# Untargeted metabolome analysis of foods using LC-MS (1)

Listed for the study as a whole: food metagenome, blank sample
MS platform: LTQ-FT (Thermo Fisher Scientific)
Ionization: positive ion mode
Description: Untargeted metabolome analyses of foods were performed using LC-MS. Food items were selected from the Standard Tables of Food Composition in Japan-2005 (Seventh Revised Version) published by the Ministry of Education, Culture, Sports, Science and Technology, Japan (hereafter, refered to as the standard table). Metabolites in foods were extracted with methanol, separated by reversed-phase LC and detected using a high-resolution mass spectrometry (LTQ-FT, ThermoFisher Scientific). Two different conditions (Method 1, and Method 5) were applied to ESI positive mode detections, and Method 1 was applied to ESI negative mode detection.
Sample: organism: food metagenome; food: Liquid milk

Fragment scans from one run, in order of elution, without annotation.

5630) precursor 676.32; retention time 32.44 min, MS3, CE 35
243.317 12
329.390 15
355.126 12
372.247 11
441.390 13
459.602 10
508.492 13
547.910 31
580.435 30
603.017 20
610.960 58
611.629 82
612.290 73
613.658 48
620.993 100
621.887 91
644.039 73
647.687 49
656.688 58
662.754 86
664.131 15
667.467 75

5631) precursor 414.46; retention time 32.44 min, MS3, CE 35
113.098 35
129.794 5
203.028 8
221.495 17
269.220 6
331.074 6
332.270 23
333.887 12
357.698 6
359.803 48
371.306 57
371.907 13
387.167 11
402.682 94
405.277 17
408.432 100

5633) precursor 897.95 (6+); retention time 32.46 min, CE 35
835.332 11
1006.213 24
1009.451 28
1010.059 12
1046.199 12
1842.709 14
1902.171 12
1908.880 49
1918.568 25
1932.752 14
1942.404 100
1956.106 11
1961.227 22
1979.301 39
1983.065 62
1988.799 20
1989.944 11
1990.656 28
1991.674 60
1996.155 67
1997.592 31
1999.179 29

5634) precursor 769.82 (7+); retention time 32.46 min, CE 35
860.073 9
871.847 4
917.974 15
1914.617 11
1919.368 7
1937.717 4
1943.335 5
1949.152 4
1960.064 15
1962.852 12
1967.230 7
1973.197 6
1974.738 4
1975.415 16
1978.822 20
1982.018 9
1988.464 9
1997.688 100

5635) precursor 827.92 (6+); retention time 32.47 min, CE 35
774.033 30
810.879 35
879.935 23
901.607 25
919.189 24
972.759 44
993.397 38
1954.930 46
1958.135 40
1960.201 51
1965.000 23
1965.786 89
1980.136 38
1983.396 78
1984.855 90
1985.936 34
1987.127 100
1990.521 27
1991.450 61
1992.734 27
1994.767 25
1997.018 50

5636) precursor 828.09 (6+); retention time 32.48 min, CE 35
769.607 28
774.165 53
782.630 20
807.424 24
810.874 37
936.050 37
972.145 17
977.826 15
993.435 21
1877.619 16
1928.421 21
1933.546 31
1947.893 45
1953.495 63
1969.107 23
1973.813 76
1978.587 31
1982.631 55
1985.829 100
1992.312 92
1994.282 49
1996.408 34

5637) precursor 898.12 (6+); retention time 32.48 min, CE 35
851.846 13
884.375 12
1859.627 21
1861.814 34
1908.622 14
1924.409 23
1939.584 14
1942.974 26
1950.473 33
1963.236 20
1966.125 33
1968.419 18
1971.907 100
1975.901 17
1980.717 14
1983.598 14
1989.847 24
1991.764 27
1993.018 38
1995.997 51
1997.131 32
1999.067 99

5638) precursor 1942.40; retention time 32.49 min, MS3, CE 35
1771.322 17
1780.090 8
1793.296 9
1811.212 9
1815.865 7
1826.122 9
1835.537 20
1856.546 8
1895.259 7
1898.678 14
1900.720 100
1904.532 35
1907.000 29
1909.009 20
1919.005 30
1924.992 86
1928.047 8
1929.734 29
1931.492 8
1933.757 9
1936.569 11
1937.403 32

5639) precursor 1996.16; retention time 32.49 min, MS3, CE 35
1767.472 37
1817.700 32
1823.445 12
1847.515 13
1906.212 39
1907.659 16
1931.310 21
1938.845 47
1945.259 12
1951.269 12
1964.198 18
1965.367 15
1966.648 100
1970.586 16
1974.361 15
1977.721 21
1980.285 29
1981.358 68
1984.119 15
1985.560 21
1989.339 31
1991.803 25

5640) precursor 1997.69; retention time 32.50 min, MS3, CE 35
1849.503 15
1895.066 15
1922.338 17
1939.029 18
1942.180 20
1943.524 33
1955.785 24
1963.092 36
1964.042 15
1965.673 100
1969.174 15
1970.878 19
1981.006 24
1981.932 19
1983.282 22
1984.152 32
1985.191 18
1986.728 34
1988.152 78
1989.299 27
1993.692 14
1995.918 68

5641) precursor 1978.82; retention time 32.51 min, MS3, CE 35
1849.749 18
1872.067 19
1878.248 23
1915.172 29
1916.504 68
1938.164 44
1940.053 56
1944.625 16
1949.876 44
1951.240 18
1953.912 59
1956.405 21
1957.639 27
1959.279 14
1960.551 17
1962.483 49
1963.407 59
1966.528 19
1968.132 100
1972.950 16
1974.020 18
1975.945 14

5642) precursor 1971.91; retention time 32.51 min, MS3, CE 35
1839.580 10
1847.505 8
1867.260 12
1867.863 6
1877.456 12
1910.533 16
1925.750 9
1930.339 5
1932.879 5
1935.440 21
1937.433 9
1945.484 12
1951.490 77
1953.868 5
1958.567 100
1959.804 9
1960.505 6
1961.176 32
1964.889 12

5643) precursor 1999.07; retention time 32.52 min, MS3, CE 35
1901.898 11
1911.521 19
1917.924 8
1919.270 34
1924.497 8
1930.659 31
1957.099 10
1958.406 15
1961.082 11
1962.454 35
1963.563 12
1964.395 12
1969.429 28
1972.836 28
1973.492 9
1975.307 9
1983.402 58
1984.616 40
1987.493 49
1990.754 100
1992.076 17
1994.365 45

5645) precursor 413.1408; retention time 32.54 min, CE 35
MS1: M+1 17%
281.136 100

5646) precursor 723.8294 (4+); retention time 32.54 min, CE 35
690.649 16
691.268 12
694.961 18
695.622 28
699.821 33
922.340 16
1900.908 17
1943.116 31
1944.900 30
1952.930 36
1955.964 12
1964.717 31
1978.231 11
1982.132 18
1983.632 28
1986.786 84
1989.045 34
1991.506 27
1995.172 13
1996.936 100
1997.630 55
1998.432 22

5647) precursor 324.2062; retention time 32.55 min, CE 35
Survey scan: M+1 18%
268.257 100

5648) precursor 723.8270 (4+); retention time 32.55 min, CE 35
690.908 35
695.274 84
699.727 100
715.275 12
889.716 12
916.596 17
922.391 41
923.426 13
934.779 12
1903.203 18
1940.152 68
1959.905 24
1968.003 65
1970.832 13
1975.416 13
1984.089 14
1985.980 16
1986.778 30
1992.206 31
1993.751 40
1997.875 14
1998.500 13

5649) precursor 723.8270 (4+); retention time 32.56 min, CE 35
695.187 75
699.675 42
922.407 17
1845.667 80
1853.693 68
1904.512 23
1914.779 17
1935.800 18
1940.270 100
1942.537 38
1953.551 42
1959.661 63
1962.114 20
1973.802 22
1975.043 27
1981.832 41
1989.964 46
1995.048 60
1995.852 16
1997.102 27
1998.477 88
1999.433 71

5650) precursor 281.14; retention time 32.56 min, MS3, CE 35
120.056 18
136.042 19
162.043 100

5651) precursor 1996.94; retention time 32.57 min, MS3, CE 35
1917.940 64
1919.438 47
1929.035 19
1931.247 14
1950.885 89
1962.096 15
1966.647 33
1972.924 74
1974.156 41
1976.113 32
1976.938 14
1979.088 27
1981.469 23
1982.574 16
1984.127 49
1986.967 64
1989.956 100
1990.633 22
1992.401 57
1993.267 23
1994.054 35
1995.286 25

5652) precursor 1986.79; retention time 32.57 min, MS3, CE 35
1862.324 40
1877.088 9
1881.106 34
1891.356 20
1911.659 11
1935.806 24
1937.271 10
1940.431 13
1948.147 17
1955.312 8
1956.857 26
1961.869 33
1963.385 14
1965.671 100
1966.805 11
1970.324 14
1977.849 18
1979.398 10
1980.892 25
1982.144 34
1982.961 31
1985.277 76

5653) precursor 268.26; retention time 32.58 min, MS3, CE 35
212.125 100
252.256 7

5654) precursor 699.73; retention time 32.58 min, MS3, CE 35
426.426 32
464.328 100
498.638 8
583.417 34
596.261 8
682.331 44

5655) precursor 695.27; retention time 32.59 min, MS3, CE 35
274.352 22
276.287 29
362.654 67
372.094 30
372.934 22
429.994 48
437.270 14
454.724 51
464.484 93
471.466 23
472.674 8
543.103 7
604.599 31
627.766 47
628.446 100
677.170 46
680.670 19
686.338 84

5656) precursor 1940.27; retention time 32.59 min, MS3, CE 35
1797.829 6
1860.580 5
1862.368 7
1869.473 4
1884.385 6
1887.833 5
1895.491 5
1902.880 7
1920.638 6
1925.901 4
1927.263 100
1933.336 7
1938.400 15

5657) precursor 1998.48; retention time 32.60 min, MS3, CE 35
1892.047 69
1911.805 20
1912.540 31
1918.374 15
1920.567 24
1925.608 16
1934.606 20
1944.420 20
1949.520 68
1961.723 92
1969.755 23
1972.004 16
1974.084 19
1977.255 23
1983.191 52
1983.876 20
1986.013 100
1988.407 41
1991.618 47
1994.247 68
1994.922 16
1996.130 30

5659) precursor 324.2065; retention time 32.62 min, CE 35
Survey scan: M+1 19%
212.233 4
268.119 100

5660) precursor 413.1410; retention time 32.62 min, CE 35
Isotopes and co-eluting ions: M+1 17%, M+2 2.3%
269.254 5
281.113 44
282.228 100

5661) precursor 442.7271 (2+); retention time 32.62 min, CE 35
228.122 11
357.262 8
371.832 14
376.668 8
385.658 40
386.298 6
388.897 5
397.179 6
413.486 5
433.800 6
528.493 12
657.424 100
658.515 13

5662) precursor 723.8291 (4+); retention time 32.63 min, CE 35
690.803 10
695.333 23
699.986 23
715.201 7
922.527 16
1876.620 10
1930.987 20
1932.412 16
1952.828 17
1962.119 9
1964.920 13
1971.240 13
1972.499 7
1974.211 10
1975.115 8
1976.440 27
1978.380 15
1988.075 100
1991.174 7
1993.358 10
1994.245 7
1997.712 7

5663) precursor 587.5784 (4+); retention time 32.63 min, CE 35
555.215 59
739.910 100
740.690 19
1867.431 16
1887.417 37
1907.727 81
1921.079 27
1924.180 21
1935.309 34
1937.626 51
1940.973 53
1949.369 26
1953.252 16
1956.760 17
1959.833 43
1965.212 41
1971.090 43
1972.283 17
1979.492 26
1982.580 25
1994.522 80
1996.322 53

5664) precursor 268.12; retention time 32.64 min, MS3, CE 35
212.094 100
252.043 4

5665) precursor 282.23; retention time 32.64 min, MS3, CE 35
120.071 11
121.102 11
136.015 9
137.009 6
162.101 67
163.044 100

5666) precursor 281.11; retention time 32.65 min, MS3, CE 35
119.873 9
136.070 38
162.029 100

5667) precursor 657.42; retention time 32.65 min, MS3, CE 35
399.181 14
500.168 4
511.284 19
528.448 100
612.133 4
629.361 50
639.264 6
640.455 13

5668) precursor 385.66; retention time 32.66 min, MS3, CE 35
175.091 33
224.724 49
298.373 47
376.939 100

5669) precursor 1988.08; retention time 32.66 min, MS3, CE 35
1810.148 12
1898.232 26
1925.088 22
1932.963 26
1936.057 18
1937.812 96
1941.922 13
1943.435 19
1946.290 15
1947.345 52
1951.778 47
1953.479 15
1956.204 31
1957.328 100
1959.219 37
1960.374 27
1973.998 37
1978.669 21
1980.238 20
1981.233 17
1983.022 15
1988.068 20

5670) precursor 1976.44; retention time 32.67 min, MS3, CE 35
1867.222 7
1874.835 11
1888.081 14
1894.626 12
1914.177 17
1923.293 18
1927.246 38
1930.079 5
1931.115 8
1932.637 7
1935.729 20
1943.204 42
1948.286 11
1958.385 100
1962.801 6
1963.435 45
1966.423 5
1967.672 32
1969.269 12
1971.652 47
1972.647 8
1973.958 21

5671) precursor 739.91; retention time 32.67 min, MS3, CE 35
583.004 31
591.904 15
621.218 34
636.296 14
647.313 13
658.596 34
672.104 15
672.908 20
691.097 15
695.384 13
696.215 39
697.757 32
701.993 46
707.468 17
714.071 28
720.676 27
722.084 61
723.189 22
725.615 28
728.139 100
729.019 25
730.601 33

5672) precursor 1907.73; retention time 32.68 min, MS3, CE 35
1694.674 14
1771.816 5
1798.386 17
1818.813 49
1822.049 28
1834.822 100
1853.028 6
1858.721 8
1861.633 5
1862.237 11
1862.871 19
1866.435 5
1870.874 9
1884.379 73
1889.513 25
1894.975 10
1896.622 13
1900.246 7
1902.134 5
1904.365 5

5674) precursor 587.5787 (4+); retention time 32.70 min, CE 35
526.763 11
555.219 81
572.280 11
620.979 17
658.800 18
701.762 41
734.160 23
739.664 60
740.298 100
1917.647 11
1939.034 14
1943.334 93
1964.992 37
1968.599 11
1969.408 37
1977.530 12
1978.356 28
1980.856 14
1985.913 13
1994.315 18
1996.001 22
1996.666 13

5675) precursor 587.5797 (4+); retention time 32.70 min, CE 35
555.411 26
576.788 10
620.766 20
701.706 24
740.011 100
740.662 15
1778.461 15
1811.536 19
1862.191 11
1887.692 16
1896.915 11
1911.771 69
1919.417 14
1960.787 25
1963.299 14
1965.617 12
1966.790 12
1973.821 32
1976.762 12
1988.209 12
1991.245 16
1997.689 34

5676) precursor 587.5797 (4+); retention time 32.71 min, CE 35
526.788 5
550.914 7
555.375 34
576.523 7
577.264 5
578.953 4
620.751 14
658.841 6
701.670 12
734.141 6
740.095 100
1789.086 5
1983.891 7
1994.327 4

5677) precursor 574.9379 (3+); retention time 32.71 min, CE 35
536.763 41
542.599 100
798.200 4

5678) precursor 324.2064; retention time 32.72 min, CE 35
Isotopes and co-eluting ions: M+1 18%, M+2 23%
268.146 100

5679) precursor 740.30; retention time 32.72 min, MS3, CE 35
254.265 14
338.338 9
358.315 8
583.102 15
609.681 12
620.954 24
629.619 8
638.333 19
647.308 100
648.763 20
653.602 22
663.359 18
678.271 9
683.522 8
690.499 24
696.786 56
701.576 18
702.407 77
722.648 42
728.433 58
729.071 15
730.553 19

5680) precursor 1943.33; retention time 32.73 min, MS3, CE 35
1480.922 9
1756.717 11
1826.883 13
1828.576 8
1864.661 10
1872.568 39
1881.597 22
1886.969 19
1893.027 26
1895.022 25
1901.809 9
1902.484 19
1905.258 12
1909.661 9
1919.150 100
1920.276 15
1925.880 23
1928.027 20
1932.757 13
1934.570 97
1935.443 14
1940.421 17

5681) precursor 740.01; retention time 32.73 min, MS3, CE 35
254.084 11
341.383 24
364.425 18
465.192 33
550.114 49
555.521 29
620.556 15
621.190 20
625.462 5
634.207 37
646.870 44
687.892 28
695.230 42
695.949 21
697.497 16
701.241 49
703.217 52
705.764 37
728.471 100
729.163 19
731.237 32

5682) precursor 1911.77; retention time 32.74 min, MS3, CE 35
1719.585 18
1796.052 5
1807.346 100
1846.928 9
1870.143 14
1876.353 7
1878.304 26
1892.490 4
1893.622 9

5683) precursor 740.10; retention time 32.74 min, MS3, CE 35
340.389 10
562.168 10
634.467 14
638.427 11
640.942 11
647.313 50
652.089 10
653.328 9
658.437 18
683.752 15
688.638 21
692.969 9
696.874 18
701.509 14
702.459 30
704.633 9
711.681 12
720.647 15
722.663 15
728.058 100
728.738 32
730.711 13

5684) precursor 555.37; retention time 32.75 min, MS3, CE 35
225.977 16
243.995 12
358.980 21
431.905 58
445.997 19
454.483 29
455.255 49
471.148 28
472.609 12
474.279 16
478.494 12
506.847 53
522.286 15
523.493 11
526.026 67
527.055 100
530.277 24
531.373 12
542.640 13
543.791 100
544.532 32
546.761 25

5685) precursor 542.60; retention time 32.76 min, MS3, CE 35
168.127 10
229.911 10
262.420 7
312.284 20
316.137 12
376.169 7
415.378 15
419.630 18
420.319 9
427.500 7
444.224 31
461.263 20
494.318 41
505.301 5
516.309 13
523.474 15
524.287 12
525.077 22
530.456 25
531.100 100
533.269 8
535.365 8

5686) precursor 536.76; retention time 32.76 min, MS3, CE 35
230.298 5
311.852 24
338.922 12
419.948 100
452.448 43
466.633 34
471.804 7
521.930 24
523.161 42
524.798 12

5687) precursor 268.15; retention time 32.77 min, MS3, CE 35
212.112 100
252.181 6

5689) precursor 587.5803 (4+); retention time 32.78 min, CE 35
526.798 5
551.060 5
555.217 29
576.546 8
620.639 14
658.739 14
701.610 21
734.529 7
739.966 100
740.621 20
1885.644 5
1970.049 8
1980.454 14
1991.074 36

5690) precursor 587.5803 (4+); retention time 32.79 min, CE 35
506.924 4
550.808 6
555.224 31
572.086 6
576.515 7
620.620 23
647.141 7
658.596 8
701.771 25
734.170 6
739.937 100
740.587 5
1968.941 10
1975.117 7
1979.960 5
1991.813 10
1993.093 6

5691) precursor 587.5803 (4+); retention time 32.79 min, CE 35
550.845 7
555.300 35
576.798 10
579.111 6
620.694 16
658.697 5
701.808 20
734.240 5
740.172 100
1934.630 5
1951.674 6
1958.838 6
1967.665 6
1975.443 7
1994.711 9

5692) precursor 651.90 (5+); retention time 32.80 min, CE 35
578.302 11
604.123 10
619.540 18
621.099 10
625.853 26
641.695 21
657.727 15
685.371 14
722.600 16
746.325 10
755.141 16
1886.141 12
1925.431 16
1937.317 37
1945.879 18
1964.657 25
1974.315 16
1976.954 35
1979.040 99
1987.316 42
1988.262 100
1996.578 11

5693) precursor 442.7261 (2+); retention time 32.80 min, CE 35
228.135 11
357.152 9
371.720 13
376.774 5
385.673 61
386.348 8
397.190 5
433.901 5
528.538 12
657.434 100
658.414 9

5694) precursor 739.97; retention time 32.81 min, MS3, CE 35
260.051 8
505.327 8
508.022 14
582.639 9
614.821 14
628.880 14
647.109 24
658.317 25
664.717 41
675.905 27
683.413 23
685.269 27
686.561 11
696.743 36
700.882 12
702.857 22
707.078 24
709.090 9
713.729 12
724.961 37
728.353 100
730.011 17

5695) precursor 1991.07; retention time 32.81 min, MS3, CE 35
1840.773 9
1881.766 11
1886.679 7
1893.594 7
1906.988 12
1923.141 21
1946.013 53
1946.881 23
1947.942 7
1949.230 8
1959.956 21
1960.582 7
1965.974 7
1970.588 36
1974.797 14
1976.680 19
1980.590 21
1982.970 9
1983.833 9
1984.577 23
1985.473 100
1988.462 76

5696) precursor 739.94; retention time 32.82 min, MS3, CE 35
427.276 33
454.286 36
519.301 55
590.551 33
608.391 35
647.167 76
658.299 55
658.923 72
672.372 49
677.180 66
688.177 70
696.145 41
696.779 44
702.040 83
704.628 66
706.877 39
718.922 68
724.266 38
725.071 59
728.184 100
729.080 37
730.366 70

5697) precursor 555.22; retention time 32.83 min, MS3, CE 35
226.274 17
244.176 18
245.086 13
317.752 14
341.369 12
343.187 25
355.183 11
357.786 47
359.125 16
405.957 25
412.809 100
454.429 7
465.316 15
472.599 18
476.305 4
494.616 74
513.011 9
526.688 22
531.974 6
542.025 70
543.879 100
